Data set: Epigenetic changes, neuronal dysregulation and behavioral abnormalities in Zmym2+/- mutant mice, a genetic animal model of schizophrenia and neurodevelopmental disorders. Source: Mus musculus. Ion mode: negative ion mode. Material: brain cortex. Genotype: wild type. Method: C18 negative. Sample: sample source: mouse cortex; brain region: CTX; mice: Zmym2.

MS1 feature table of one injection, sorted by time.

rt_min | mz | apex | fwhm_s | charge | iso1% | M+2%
13.72 | 106.041 | 1.5e6 | 1 | - | - | -
13.73 | 112.985 | 1.1e6 | 3 | - | - | -
13.73 | 118.918 | 4.2e5 | 31 | - | - | -
13.76 | 325.217 | 5.6e5 | 3 | 1 | 26 | -
13.77 | 112.985 | 1.1e6 | 2 | - | - | -
13.77 | 107.036 | 3.6e5 | 1 | - | - | -
13.79 | 109.040 | 3.5e5 | 1 | - | - | -
13.80 | 146.966 | 2.1e6 | 22 | - | - | -
13.80 | 112.985 | 1.1e6 | 2 | - | - | -
13.80 | 96.960 | 3.0e6 | 6 | - | - | -
13.80 | 106.005 | 8.8e5 | 11 | - | - | -
13.80 | 746.512 | 6.0e5 | 70 | - | - | -
13.81 | 83.025 | 8.0e5 | 1 | - | - | -
13.81 | 118.927 | 7.6e5 | 11 | - | - | -
13.81 | 107.036 | 4.6e5 | 1 | - | - | -
13.81 | 130.041 | 3.4e5 | 1 | - | - | -
13.83 | 112.985 | 1.1e6 | 3 | - | - | -
13.84 | 121.999 | 1.5e6 | 25 | - | - | -
13.84 | 89.024 | 7.0e5 | 2 | - | - | -
13.84 | 133.999 | 4.2e5 | 62 | - | - | -
13.85 | 96.960 | 2.7e6 | 5 | - | - | -
13.87 | 369.158 | 7.6e5 | 8 | 1 | 20 | 10
13.88 | 112.985 | 1.2e6 | 3 | - | - | -
13.88 | 89.024 | 7.2e5 | 2 | - | - | -
13.89 | 106.041 | 2.4e6 | 1 | - | - | -
13.90 | 89.024 | 7.1e5 | 1 | - | - | -
13.90 | 83.025 | 5.8e5 | 2 | - | - | -
13.92 | 277.217 | 1.5e6 | 2 | 1 | 18 | -
13.92 | 472.239 | 6.0e5 | 8 | - | - | -
13.94 | 455.249 | 2.0e6 | 8 | 1 | 24 | -
13.94 | 409.244 | 7.0e5 | 8 | - | - | -
13.94 | 107.036 | 6.8e5 | 1 | - | - | -
13.94 | 130.041 | 3.8e5 | 1 | - | - | -
13.94 | 131.036 | 3.7e5 | 2 | - | - | -
13.94 | 96.960 | 2.6e6 | 3 | - | - | -
13.94 | 121.999 | 1.6e6 | 2 | - | - | -
13.96 | 112.985 | 1.1e6 | 7 | - | - | -
13.96 | 187.097 | 4.3e5 | 3 | 1 | 11 | -
13.98 | 96.960 | 2.6e6 | 5 | - | - | -
13.98 | 106.005 | 9.7e5 | 3 | - | - | -
13.99 | 83.025 | 1.1e6 | 2 | - | - | -
13.99 | 89.024 | 7.5e5 | 5 | - | - | -
13.99 | 107.036 | 6.8e5 | 2 | - | - | -
13.99 | 145.052 | 4.3e5 | 2 | - | - | -
13.99 | 109.041 | 3.9e5 | 3 | - | - | -
13.99 | 118.927 | 8.0e5 | 11 | - | - | -
13.99 | 271.227 | 6.1e5 | 4 | 1 | 15 | -
14.01 | 106.005 | 9.9e5 | 2 | - | - | -
14.01 | 277.217 | 1.8e6 | 3 | 1 | 19 | 2
14.01 | 122.976 | 1.2e6 | 2 | - | - | -
14.04 | 112.985 | 1.1e6 | 7 | - | - | -
14.04 | 295.188 | 4.2e5 | 3 | 1 | 19 | -
14.05 | 106.041 | 2.8e6 | 1 | - | - | -
14.05 | 96.960 | 2.3e6 | 1 | - | - | -
14.06 | 118.927 | 7.7e5 | 8 | - | - | -
14.06 | 89.024 | 7.0e5 | 4 | - | - | -
14.07 | 83.025 | 1.0e6 | 1 | - | - | -
14.07 | 107.036 | 7.5e5 | 1 | - | - | -
14.07 | 145.052 | 4.8e5 | 1 | - | - | -
14.07 | 109.041 | 4.3e5 | 1 | - | - | -
14.07 | 130.041 | 3.9e5 | 1 | - | - | -
14.07 | 131.036 | 3.8e5 | 1 | - | - | -
14.09 | 83.025 | 8.7e5 | 1 | - | - | -
14.11 | 83.025 | 1.2e6 | 2 | 1 | 2 | -
14.11 | 107.036 | 7.9e5 | 2 | 1 | 5 | -
14.12 | 89.024 | 7.8e5 | 1 | - | - | -
14.12 | 127.001 | 4.4e5 | 5 | - | - | -
14.13 | 145.052 | 4.9e5 | 3 | 1 | 8 | -
14.13 | 131.036 | 4.2e5 | 2 | - | - | -
14.14 | 112.985 | 1.1e6 | 2 | - | - | -
14.14 | 821.565 | 5.0e5 | 25 | - | - | -
14.14 | 255.232 | 4.0e5 | 42 | - | - | -
14.14 | 146.966 | 2.0e6 | 12 | - | - | -
14.14 | 121.999 | 1.9e6 | 13 | - | - | -
14.14 | 122.976 | 1.2e6 | 2 | - | - | -
14.14 | 106.005 | 1.1e6 | 1 | - | - | -
14.14 | 134.894 | 1.0e6 | 4 | - | - | -
14.16 | 171.102 | 8.8e5 | 3 | 1 | 10 | -
14.16 | 114.934 | 1.7e6 | 34 | - | - | -
14.16 | 89.024 | 7.1e5 | 9 | - | - | -
14.17 | 122.976 | 1.5e6 | 10 | 1 | 3 | -
14.17 | 134.894 | 1.2e6 | 5 | - | - | -
14.17 | 112.985 | 1.0e6 | 4 | - | - | -
14.18 | 83.025 | 1.7e6 | 1 | 1 | 2 | -
14.18 | 107.036 | 1.4e6 | 1 | 1 | 4 | -
14.18 | 145.052 | 8.3e5 | 1 | 1 | 8 | -
14.18 | 109.040 | 7.0e5 | 1 | - | - | -
14.18 | 131.036 | 5.8e5 | 1 | - | - | -
14.18 | 130.041 | 5.5e5 | 2 | - | - | -
14.18 | 133.052 | 4.5e5 | 1 | - | - | -
14.18 | 92.025 | 4.5e5 | 1 | - | - | -
14.18 | 120.057 | 3.7e5 | 2 | - | - | -
14.18 | 121.052 | 3.5e5 | 2 | - | - | -
14.20 | 118.927 | 7.3e5 | 3 | - | - | -
14.20 | 107.036 | 1.1e6 | 1 | - | - | -
14.20 | 145.052 | 5.3e5 | 1 | - | - | -
14.20 | 131.036 | 4.7e5 | 2 | - | - | -
14.23 | 96.960 | 2.0e6 | 4 | - | - | -
14.24 | 121.999 | 2.0e6 | 5 | - | - | -
14.24 | 114.934 | 1.7e6 | 3 | - | - | -
14.24 | 118.927 | 8.7e5 | 5 | - | - | -
14.24 | 83.025 | 2.1e6 | 1 | - | - | -
14.24 | 145.051 | 1.1e6 | 1 | - | - | -
14.24 | 109.040 | 9.4e5 | 1 | - | - | -
14.24 | 130.041 | 7.2e5 | 1 | - | - | -
14.24 | 131.036 | 6.9e5 | 1 | - | - | -
14.24 | 133.052 | 6.6e5 | 1 | - | - | -
14.24 | 92.025 | 6.0e5 | 1 | - | - | -
14.24 | 120.056 | 5.6e5 | 1 | - | - | -
14.24 | 121.052 | 5.3e5 | 1 | - | - | -
14.24 | 157.052 | 5.1e5 | 1 | - | - | -
14.24 | 146.011 | 4.1e5 | 23 | 1 | 6 | -
14.24 | 118.041 | 4.0e5 | 1 | - | - | -
14.24 | 163.062 | 3.6e5 | 1 | - | - | -
14.24 | 122.036 | 3.4e5 | 1 | - | - | -
14.25 | 121.029 | 3.9e5 | 79 | - | - | -
14.26 | 96.960 | 2.2e6 | 3 | - | - | -
14.26 | 107.036 | 1.3e6 | 1 | - | - | -
14.26 | 145.052 | 6.6e5 | 2 | - | - | -
14.26 | 130.041 | 4.9e5 | 2 | 1 | 7 | -
14.26 | 131.036 | 4.9e5 | 2 | - | - | -
14.27 | 92.025 | 3.6e5 | 1 | - | - | -
14.27 | 83.025 | 9.6e5 | 1 | - | - | -
14.28 | 112.985 | 1.0e6 | 9 | - | - | -
14.28 | 134.895 | 8.1e5 | 1 | - | - | -
14.29 | 114.934 | 1.5e6 | 1 | - | - | -
14.30 | 145.052 | 5.4e5 | 1 | - | - | -
14.30 | 107.044 | 5.3e5 | 1 | - | - | -
14.31 | 121.999 | 2.2e6 | 4 | - | - | -
14.31 | 136.891 | 1.2e6 | 1 | - | - | -
14.31 | 655.471 | 2.6e6 | 2 | 1 | 50 | 14
14.31 | 412.210 | 2.1e6 | 3 | 1 | 23 | 4
14.31 | 146.966 | 1.5e6 | 6 | - | - | -
14.31 | 427.157 | 1.2e6 | 2 | 1 | 29 | -
14.31 | 283.243 | 1.2e6 | 3 | 1 | 27 | -
14.31 | 677.454 | 1.2e6 | 3 | 1 | 49 | 9
14.31 | 363.209 | 8.4e5 | 3 | 1 | 24 | 31
14.31 | 467.149 | 4.5e5 | 3 | - | - | -
14.31 | 409.235 | 4.2e5 | 4 | 1 | 27 | -
14.31 | 81.809 | 3.4e5 | 3 | - | - | -
14.33 | 145.052 | 1.3e6 | 1 | - | - | -
14.33 | 131.036 | 8.9e5 | 2 | - | - | -
14.33 | 130.041 | 6.8e5 | 2 | - | - | -
14.33 | 121.052 | 6.3e5 | 2 | - | - | -
14.33 | 134.036 | 4.1e5 | 1 | - | - | -
14.33 | 116.025 | 3.8e5 | 2 | - | - | -
14.33 | 90.009 | 3.8e5 | 2 | - | - | -
14.33 | 83.025 | 2.6e6 | 1 | 1 | 3 | -
14.33 | 109.040 | 8.8e5 | 1 | - | - | -
14.33 | 92.025 | 8.1e5 | 2 | - | - | -
14.33 | 133.052 | 7.3e5 | 1 | - | - | -
14.33 | 135.895 | 5.8e5 | 3 | - | - | -
14.33 | 132.056 | 5.5e5 | 1 | - | - | -
14.33 | 120.057 | 4.6e5 | 2 | - | - | -
14.33 | 118.041 | 4.6e5 | 1 | - | - | -
14.33 | 163.062 | 4.4e5 | 1 | - | - | -
14.33 | 122.036 | 4.3e5 | 2 | - | - | -
14.33 | 157.052 | 4.3e5 | 2 | - | - | -
14.33 | 330.241 | 4.1e5 | 3 | - | - | -
14.33 | 110.036 | 3.6e5 | 2 | - | - | -
14.33 | 172.062 | 3.5e5 | 2 | - | - | -
14.33 | 121.999 | 2.5e6 | 3 | - | - | -
14.33 | 96.960 | 1.9e6 | 4 | - | - | -
14.34 | 118.927 | 6.7e5 | 1 | - | - | -
14.34 | 321.204 | 4.0e5 | 2 | - | - | -
14.34 | 150.991 | 3.8e5 | 21 | - | - | -
14.34 | 117.019 | 3.6e5 | 44 | - | - | -
14.35 | 146.011 | 4.5e5 | 8 | - | - | -
14.39 | 83.025 | 1.3e6 | 1 | - | - | -
14.39 | 805.578 | 7.6e5 | 10 | - | - | -
14.39 | 131.036 | 5.9e5 | 1 | 1 | 6 | 7
14.39 | 130.041 | 5.3e5 | 2 | - | - | -
14.39 | 121.999 | 2.4e6 | 3 | - | - | -
14.39 | 776.543 | 4.0e5 | 9 | - | - | -
14.41 | 83.025 | 1.4e6 | 1 | - | - | -
14.41 | 107.036 | 1.3e6 | 1 | 1 | 5 | -
14.41 | 145.052 | 6.0e5 | 1 | - | - | -
14.41 | 109.040 | 5.1e5 | 1 | - | - | -
14.41 | 133.052 | 4.7e5 | 1 | 1 | 7 | -
14.41 | 92.025 | 3.7e5 | 1 | - | - | -
14.42 | 804.575 | 1.6e6 | 9 | - | - | -
14.43 | 112.985 | 8.5e5 | 4 | - | - | -
14.43 | 146.966 | 1.5e6 | 6 | - | - | -
14.43 | 89.024 | 6.9e5 | 10 | - | - | -
14.43 | 146.011 | 5.2e5 | 3 | - | - | -
14.44 | 145.052 | 6.7e5 | 1 | 1 | 9 | -
14.44 | 90.009 | 5.3e5 | 1 | - | - | -
14.45 | 96.960 | 1.7e6 | 3 | - | - | -
14.47 | 122.976 | 1.9e6 | 11 | - | - | -
14.47 | 83.025 | 1.8e6 | 2 | - | - | -
14.47 | 145.052 | 7.5e5 | 2 | - | - | -
14.47 | 109.040 | 5.9e5 | 2 | - | - | -
14.47 | 133.052 | 5.7e5 | 2 | - | - | -
14.47 | 146.011 | 5.3e5 | 2 | - | - | -
14.47 | 134.895 | 1.1e6 | 1 | - | - | -
14.48 | 92.025 | 4.6e5 | 2 | - | - | -
14.48 | 120.057 | 3.9e5 | 2 | - | - | -
14.48 | 107.036 | 1.6e6 | 2 | - | - | -
14.48 | 96.960 | 1.4e6 | 1 | - | - | -
14.48 | 131.036 | 6.8e5 | 2 | - | - | -
14.48 | 130.041 | 6.0e5 | 2 | - | - | -
14.48 | 157.052 | 4.1e5 | 3 | - | - | -
14.48 | 121.052 | 3.4e5 | 2 | - | - | -
14.49 | 121.999 | 2.8e6 | 5 | - | - | -
14.49 | 371.219 | 2.8e6 | 5 | 1 | 20 | -
14.49 | 385.236 | 4.1e5 | 2 | - | - | -
14.49 | 158.939 | 1.1e6 | 9 | - | - | -
14.49 | 118.927 | 8.5e5 | 8 | - | - | -
14.49 | 75.809 | 3.4e5 | 1 | - | - | -
14.50 | 136.891 | 2.5e6 | 1 | - | - | -
14.51 | 388.210 | 2.1e6 | 4 | 1 | 18 | -
14.51 | 115.921 | 1.4e6 | 3 | - | - | -
14.51 | 135.894 | 9.1e5 | 2 | 1 | 11 | -
14.51 | 136.891 | 2.6e6 | 1 | - | - | -
14.51 | 114.934 | 2.2e6 | 2 | - | - | -
14.51 | 629.453 | 1.7e6 | 4 | 1 | 38 | 10
14.51 | 96.960 | 1.3e6 | 1 | - | - | -
14.51 | 118.927 | 9.3e5 | 2 | - | - | -
14.52 | 161.913 | 1.5e6 | 4 | - | - | -
14.52 | 339.209 | 7.7e5 | 3 | 1 | 31 | 34
14.53 | 131.036 | 4.9e5 | 3 | - | - | -
14.53 | 132.900 | 4.1e5 | 3 | - | - | -
14.53 | 115.921 | 1.4e6 | 2 | - | - | -
14.53 | 135.894 | 9.1e5 | 1 | - | - | -
14.53 | 443.150 | 4.1e5 | 4 | 1 | 27 | -
14.53 | 96.960 | 1.4e6 | 1 | - | - | -
14.54 | 145.052 | 4.9e5 | 2 | - | - | -
14.54 | 118.927 | 8.3e5 | 1 | - | - | -
14.55 | 107.036 | 1.1e6 | 3 | - | - | -
14.57 | 83.025 | 1.2e6 | 2 | - | - | -
14.57 | 145.052 | 4.8e5 | 1 | - | - | -
14.57 | 107.044 | 4.7e5 | 1 | - | - | -
14.57 | 118.927 | 9.2e5 | 2 | - | - | -
14.58 | 133.999 | 8.3e5 | 30 | - | - | -
14.59 | 107.036 | 2.0e6 | 1 | - | - | -
14.60 | 134.894 | 2.7e6 | 2 | - | - | -
14.60 | 146.966 | 1.5e6 | 8 | - | - | -
14.60 | 127.001 | 5.6e5 | 21 | - | - | -
14.61 | 96.960 | 1.8e6 | 5 | - | - | -
14.61 | 89.024 | 7.3e5 | 22 | - | - | -
14.61 | 121.029 | 3.9e5 | 23 | - | - | -
14.61 | 116.924 | 3.7e5 | 3 | - | - | -
14.61 | 283.264 | 3.4e5 | 23 | - | - | -
14.62 | 134.894 | 2.8e6 | 2 | - | - | -
14.62 | 107.036 | 2.2e6 | 1 | - | - | -
14.62 | 804.575 | 1.6e6 | 5 | 1 | 47 | 15
14.62 | 145.052 | 1.0e6 | 2 | - | - | -
14.62 | 131.036 | 8.2e5 | 3 | - | - | -
14.62 | 133.052 | 6.7e5 | 2 | - | - | -
14.62 | 120.057 | 4.7e5 | 3 | - | - | -
14.62 | 157.052 | 4.3e5 | 3 | - | - | -
14.62 | 121.052 | 3.7e5 | 3 | - | - | -
14.63 | 130.041 | 6.0e5 | 3 | - | - | -
14.63 | 146.011 | 7.5e5 | 12 | - | - | -
14.63 | 136.891 | 7.4e5 | 1 | - | - | -
14.65 | 96.960 | 1.6e6 | 4 | - | - | -
14.65 | 116.924 | 4.1e5 | 6 | - | - | -
14.65 | 83.025 | 3.0e6 | 2 | 1 | 3 | -
14.65 | 145.052 | 1.9e6 | 1 | - | - | -
14.65 | 92.025 | 9.8e5 | 1 | - | - | -
14.65 | 91.030 | 5.5e5 | 1 | - | - | -
14.65 | 116.025 | 4.8e5 | 1 | - | - | -
14.65 | 134.036 | 4.7e5 | 2 | - | - | -
14.65 | 90.009 | 4.4e5 | 2 | - | - | -
14.65 | 110.036 | 4.2e5 | 1 | - | - | -
14.65 | 108.020 | 3.4e5 | 1 | - | - | -
14.66 | 131.036 | 1.5e6 | 1 | - | - | -
14.66 | 133.052 | 1.1e6 | 2 | - | - | -
14.66 | 130.041 | 1.0e6 | 1 | 1 | 8 | -
14.66 | 132.056 | 7.6e5 | 1 | - | - | -
14.66 | 120.056 | 7.2e5 | 1 | - | - | -
14.66 | 157.052 | 7.1e5 | 1 | - | - | -
14.66 | 121.052 | 7.1e5 | 1 | - | - | -
14.66 | 118.041 | 6.6e5 | 1 | - | - | -
14.66 | 172.062 | 5.2e5 | 1 | - | - | -
14.66 | 361.235 | 4.7e5 | 4 | 1 | 23 | -
14.66 | 159.067 | 4.6e5 | 2 | - | - | -
14.66 | 171.067 | 4.5e5 | 1 | 1 | 10 | -
14.66 | 147.067 | 4.4e5 | 1 | - | - | -
14.66 | 163.062 | 4.3e5 | 1 | - | - | -
14.66 | 253.217 | 4.2e5 | 4 | 1 | 17 | -
14.66 | 186.078 | 4.0e5 | 1 | - | - | -
14.66 | 148.051 | 3.4e5 | 1 | - | - | -
14.66 | 347.220 | 9.2e5 | 3 | 1 | 21 | -
14.67 | 364.210 | 3.5e5 | 3 | 1 | 20 | -
14.69 | 241.217 | 2.1e6 | 2 | 1 | 14 | -
14.69 | 146.966 | 1.6e6 | 6 | - | - | -
14.69 | 118.927 | 1.4e6 | 7 | - | - | -
14.69 | 136.891 | 1.2e6 | 4 | - | - | -
14.69 | 118.932 | 4.4e5 | 9 | - | - | -
14.70 | 118.927 | 1.3e6 | 1 | - | - | -
14.70 | 146.011 | 7.6e5 | 1 | - | - | -
14.70 | 116.924 | 4.3e5 | 7 | - | - | -
14.71 | 99.926 | 4.9e5 | 14 | - | - | -
14.71 | 150.970 | 4.7e5 | 15 | - | - | -
14.72 | 118.927 | 1.3e6 | 1 | - | - | -
14.74 | 146.966 | 1.3e6 | 1 | - | - | -
14.74 | 134.894 | 2.7e6 | 2 | - | - | -
14.74 | 141.017 | 7.0e5 | 18 | - | - | -
14.74 | 255.232 | 4.3e5 | 15 | - | - | -
14.75 | 118.927 | 1.4e6 | 2 | - | - | -
14.75 | 96.960 | 1.3e6 | 7 | - | - | -
14.75 | 110.007 | 1.0e6 | 21 | - | - | -
14.75 | 146.011 | 8.1e5 | 3 | - | - | -
14.75 | 118.932 | 3.9e5 | 1 | - | - | -
14.76 | 83.025 | 2.2e6 | 2 | - | - | -
14.76 | 107.044 | 1.2e6 | 3 | - | - | -
14.76 | 131.036 | 1.1e6 | 2 | - | - | -
14.76 | 145.052 | 1.1e6 | 2 | - | - | -
14.76 | 133.052 | 8.2e5 | 4 | - | - | -
14.76 | 92.025 | 6.7e5 | 1 | - | - | -
14.76 | 90.009 | 5.0e5 | 1 | - | - | -
14.76 | 118.041 | 4.9e5 | 2 | - | - | -
14.77 | 134.894 | 2.7e6 | 2 | - | - | -
14.78 | 132.056 | 4.5e5 | 2 | - | - | -
14.78 | 121.052 | 4.0e5 | 3 | - | - | -
14.78 | 91.030 | 3.8e5 | 4 | - | - | -
14.78 | 109.040 | 5.7e5 | 2 | - | - | -
14.79 | 107.036 | 2.2e6 | 2 | - | - | -
14.79 | 146.011 | 9.6e5 | 3 | - | - | -
14.79 | 157.052 | 4.2e5 | 3 | - | - | -
14.80 | 134.894 | 2.4e6 | 2 | - | - | -
14.81 | 118.927 | 1.5e6 | 4 | - | - | -
14.81 | 107.044 | 1.1e6 | 1 | - | - | -
14.81 | 118.932 | 4.4e5 | 5 | - | - | -
14.81 | 171.067 | 4.0e5 | 4 | - | - | -
14.81 | 107.036 | 2.5e6 | 2 | - | - | -
14.81 | 83.025 | 1.7e6 | 2 | - | - | -
14.81 | 279.232 | 7.1e5 | 3 | 1 | 23 | -
14.81 | 116.924 | 5.3e5 | 10 | - | - | -
14.83 | 118.927 | 1.5e6 | 3 | - | - | -
14.84 | 107.044 | 1.3e6 | 2 | - | - | -
14.84 | 109.040 | 5.3e5 | 3 | - | - | -
14.84 | 132.056 | 4.7e5 | 4 | - | - | -
14.84 | 110.007 | 1.1e6 | 3 | - | - | -
14.84 | 149.988 | 5.1e5 | 9 | - | - | -
14.86 | 83.025 | 2.4e6 | 2 | - | - | -
14.86 | 131.036 | 1.3e6 | 1 | - | - | -
14.86 | 145.052 | 1.3e6 | 1 | 1 | 7 | -
14.86 | 133.052 | 9.4e5 | 2 | - | - | -
14.86 | 92.025 | 8.8e5 | 1 | - | - | -
14.86 | 90.009 | 8.3e5 | 1 | - | - | -
14.86 | 130.041 | 7.9e5 | 2 | - | - | -
14.86 | 157.052 | 6.3e5 | 4 | - | - | -
14.86 | 118.041 | 5.1e5 | 1 | - | - | -
14.86 | 121.052 | 5.1e5 | 2 | - | - | -
14.86 | 172.062 | 5.0e5 | 2 | - | - | -
14.86 | 120.057 | 4.8e5 | 7 | - | - | -
14.86 | 116.025 | 4.5e5 | 2 | - | - | -
14.86 | 163.062 | 3.9e5 | 2 | - | - | -
14.86 | 99.926 | 5.2e5 | 6 | - | - | -
14.87 | 96.960 | 1.3e6 | 3 | - | - | -
14.87 | 146.011 | 1.0e6 | 4 | - | - | -
14.87 | 149.988 | 5.2e5 | 8 | - | - | -
14.87 | 118.932 | 4.9e5 | 3 | - | - | -
14.87 | 133.999 | 1.6e6 | 4 | - | - | -
14.88 | 118.927 | 1.4e6 | 2 | - | - | -
14.88 | 116.925 | 5.0e5 | 2 | - | - | -
14.88 | 116.924 | 4.8e5 | 6 | - | - | -
14.90 | 107.036 | 2.9e6 | 1 | - | - | -
14.90 | 83.025 | 1.8e6 | 1 | - | - | -
14.90 | 131.036 | 1.5e6 | 1 | - | - | -
14.90 | 145.052 | 1.0e6 | 1 | - | - | -
14.90 | 107.044 | 9.6e5 | 1 | - | - | -
14.90 | 130.041 | 9.0e5 | 1 | - | - | -
14.90 | 157.052 | 6.7e5 | 1 | - | - | -
14.90 | 133.052 | 6.4e5 | 1 | - | - | -
14.90 | 171.067 | 4.3e5 | 1 | - | - | -
14.90 | 118.041 | 3.5e5 | 1 | - | - | -
14.90 | 146.966 | 1.9e6 | 12 | - | - | -
14.91 | 161.913 | 1.4e6 | 4 | - | - | -
14.92 | 267.232 | 5.2e5 | 3 | 1 | 17 | -
14.92 | 99.926 | 4.7e5 | 2 | - | - | -
14.93 | 150.991 | 8.8e5 | 21 | - | - | -
14.95 | 146.966 | 1.7e6 | 2 | - | - | -
14.95 | 149.988 | 6.3e5 | 8 | - | - | -
14.95 | 116.924 | 5.9e5 | 5 | - | - | -
14.95 | 149.989 | 5.2e5 | 2 | - | - | -
14.97 | 146.011 | 1.3e6 | 5 | - | - | -
14.97 | 118.927 | 1.9e6 | 4 | - | - | -
14.97 | 161.913 | 1.4e6 | 4 | - | - | -
14.97 | 115.921 | 1.4e6 | 3 | - | - | -
14.97 | 329.248 | 1.4e6 | 2 | 1 | 19 | 2
14.97 | 145.052 | 1.2e6 | 1 | - | - | -
14.97 | 96.960 | 1.1e6 | 3 | - | - | -
14.97 | 99.926 | 6.5e5 | 4 | - | - | -
14.97 | 92.025 | 4.7e5 | 1 | - | - | -
14.97 | 90.009 | 3.9e5 | 1 | - | - | -
14.97 | 118.041 | 3.5e5 | 1 | - | - | -
14.99 | 150.991 | 9.0e5 | 4 | - | - | -
14.99 | 116.924 | 6.3e5 | 3 | - | - | -
15.00 | 96.960 | 9.6e5 | 3 | - | - | -
15.00 | 149.986 | 3.6e5 | 2 | - | - | -
15.01 | 131.036 | 2.3e6 | 1 | 1 | 5 | 3
15.01 | 83.025 | 2.2e6 | 1 | - | - | -
15.01 | 133.052 | 1.2e6 | 2 | - | - | -
15.01 | 130.041 | 1.1e6 | 2 | 1 | 10 | 10
15.01 | 157.052 | 9.2e5 | 1 | 1 | 8 | -
15.01 | 92.025 | 9.0e5 | 2 | - | - | -
15.01 | 172.062 | 8.4e5 | 2 | - | - | -
